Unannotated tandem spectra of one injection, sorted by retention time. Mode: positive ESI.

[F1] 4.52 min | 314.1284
m_z = [184.0929,212.0903,268.0838,269.0871,286.0956]
RelativeIntensity = [59,126,1000,157,63]

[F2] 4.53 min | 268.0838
m_z = [156.0582,184.0930,185.0966,212.0896,213.0936,268.0839]
RelativeIntensity = [41,935,98,759,100,1000]

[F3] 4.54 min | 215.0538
m_z = [102.9782,162.0694,172.0935,184.0957,190.0684,212.0903]
RelativeIntensity = [485,892,473,862,527,1000]

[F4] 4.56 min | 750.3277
m_z = [336.1107,337.1136,437.1890,438.1948]
RelativeIntensity = [1000,220,261,78]

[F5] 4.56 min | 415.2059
m_z = [91.0252,107.0578,117.0442,119.0595,120.0632,135.0555]
RelativeIntensity = [72,75,59,1000,166,190]

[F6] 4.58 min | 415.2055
m_z = [107.0582,119.0596,120.0626,135.0560]
RelativeIntensity = [109,1000,155,138]

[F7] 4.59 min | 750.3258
m_z = [336.1109,337.1143,437.1881,438.1899]
RelativeIntensity = [1000,248,335,65]

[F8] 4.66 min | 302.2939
m_z = [70.0307,88.0451,102.0632,106.0583,235.1485,258.2806,284.2848,285.2845,302.2946]
RelativeIntensity = [46,106,54,106,37,32,233,34,1000]

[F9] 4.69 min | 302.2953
m_z = [70.0325,88.0462,106.0580,175.0108,258.2651,284.2828,285.2890,302.2946]
RelativeIntensity = [74,145,49,38,54,212,61,1000]

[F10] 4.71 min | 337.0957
m_z = [308.0789,337.0991]
RelativeIntensity = [112,1000]

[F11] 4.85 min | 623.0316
m_z = [289.9319,331.9449,351.9520,393.9648,413.9716,415.9680,455.9840,457.9761,475.9905,477.9864,540.0045,541.0074,558.0157,623.0317]
RelativeIntensity = [76,112,82,213,145,134,200,71,209,396,1000,97,319,989]

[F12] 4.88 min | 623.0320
m_z = [289.9320,331.9433,351.9522,373.9580,393.9638,413.9714,415.9655,455.9832,475.9906,477.9852,540.0038,541.0071,558.0160,623.0312]
RelativeIntensity = [61,100,73,43,201,129,123,184,188,352,950,102,326,1000]

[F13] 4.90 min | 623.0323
m_z = [289.9310,331.9442,351.9521,393.9637,413.9718,415.9656,455.9826,457.9788,475.9892,477.9849,540.0039,541.0070,558.0146,623.0316]
RelativeIntensity = [69,132,95,238,135,158,170,73,218,363,1000,116,326,995]

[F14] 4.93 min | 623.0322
m_z = [289.9311,331.9449,351.9506,393.9637,413.9710,415.9665,455.9830,457.9783,475.9903,477.9861,540.0045,541.0068,558.0164,623.0322]
RelativeIntensity = [87,126,89,223,129,123,178,69,229,366,933,112,297,1000]

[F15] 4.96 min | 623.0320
m_z = [289.9299,331.9450,351.9516,393.9643,413.9709,415.9664,455.9827,457.9780,475.9890,477.9858,540.0043,541.0061,558.0157,623.0317]
RelativeIntensity = [65,131,75,237,162,152,213,86,231,396,991,118,322,1000]

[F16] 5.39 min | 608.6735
m_z = [296.3218,297.3238,338.3682,352.3847,356.3817,608.6674]
RelativeIntensity = [171,87,57,238,53,1000]

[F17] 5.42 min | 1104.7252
m_z = [282.2651,300.2791,664.6198,665.6262,680.6517,682.6376,683.6428,684.6452,685.6451]
RelativeIntensity = [49,47,103,52,114,1000,386,76,49]

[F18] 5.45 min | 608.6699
m_z = [80.9169,296.3255,297.3238,352.3875,590.6632,605.4233,606.4240,608.6715]
RelativeIntensity = [53,166,88,174,88,104,110,1000]

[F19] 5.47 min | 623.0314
m_z = [289.9316,331.9442,351.9511,393.9648,413.9699,415.9674,455.9821,457.9787,475.9899,477.9859,540.0031,541.0058,558.0157,623.0322]
RelativeIntensity = [73,112,92,221,139,130,179,61,219,379,974,105,324,1000]

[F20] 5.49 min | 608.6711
m_z = [296.3199,352.3852,353.3875,356.3952,590.6614,591.6669,605.4206,606.4277,608.6696]
RelativeIntensity = [206,236,61,42,59,46,272,154,1000]

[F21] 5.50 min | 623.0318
m_z = [289.9331,331.9448,351.9526,353.9456,393.9641,413.9712,415.9670,455.9832,475.9901,477.9858,540.0037,541.0073,558.0158,623.0322]
RelativeIntensity = [75,103,84,60,217,119,142,193,199,375,973,114,335,1000]

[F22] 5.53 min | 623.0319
m_z = [289.9315,331.9448,351.9515,393.9629,413.9711,415.9663,455.9830,457.9787,475.9895,477.9853,540.0049,541.0066,558.0150,623.0320]
RelativeIntensity = [65,122,86,252,135,136,176,52,199,335,901,110,337,1000]

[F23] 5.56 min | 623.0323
m_z = [289.9326,331.9444,351.9514,393.9638,413.9708,415.9677,455.9826,457.9792,475.9903,477.9859,540.0040,541.0069,558.0154,623.0315]
RelativeIntensity = [72,118,73,217,147,133,189,72,215,355,1000,99,302,988]

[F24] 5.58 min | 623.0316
m_z = [289.9316,331.9454,351.9524,393.9634,413.9709,415.9668,455.9828,457.9783,475.9907,477.9850,540.0038,541.0045,558.0148,623.0316]
RelativeIntensity = [56,100,99,232,121,144,186,57,181,319,906,77,289,1000]

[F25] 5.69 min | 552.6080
m_z = [282.3054,296.3213,297.3223,534.5944,550.6260,552.6075]
RelativeIntensity = [87,619,146,133,155,1000]

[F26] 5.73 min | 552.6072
m_z = [296.3200,297.3246,300.3175,534.5954,535.5934,550.6290,552.6030]
RelativeIntensity = [536,107,45,75,37,71,1000]

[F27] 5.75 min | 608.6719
m_z = [174.1140,184.0566,296.3196,297.3272,324.3495,352.3867,353.3901,356.3814,590.6614,591.6516,608.6709]
RelativeIntensity = [16,22,144,57,34,197,36,29,92,40,1000]

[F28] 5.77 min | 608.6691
m_z = [181.0651,296.3193,297.3222,300.3130,338.3720,352.3857,353.3930,356.3785,357.3865,411.3603,590.6611,591.6706,608.6702]
RelativeIntensity = [17,312,57,61,18,273,53,38,18,21,75,53,1000]

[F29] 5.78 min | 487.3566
m_z = [447.4011,453.3805,485.1106,485.2072,485.3291,487.3561]
RelativeIntensity = [37,71,185,37,41,1000]

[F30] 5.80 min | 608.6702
m_z = [296.3199,297.3265,300.3166,324.3469,352.3859,353.3877,356.3724,357.3843,437.1820,590.6581,591.6589,606.6741,608.6704]
RelativeIntensity = [212,50,51,20,212,61,36,20,14,79,35,17,1000]

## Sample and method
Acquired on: impact HD
Sample: run type: blank
Dataset: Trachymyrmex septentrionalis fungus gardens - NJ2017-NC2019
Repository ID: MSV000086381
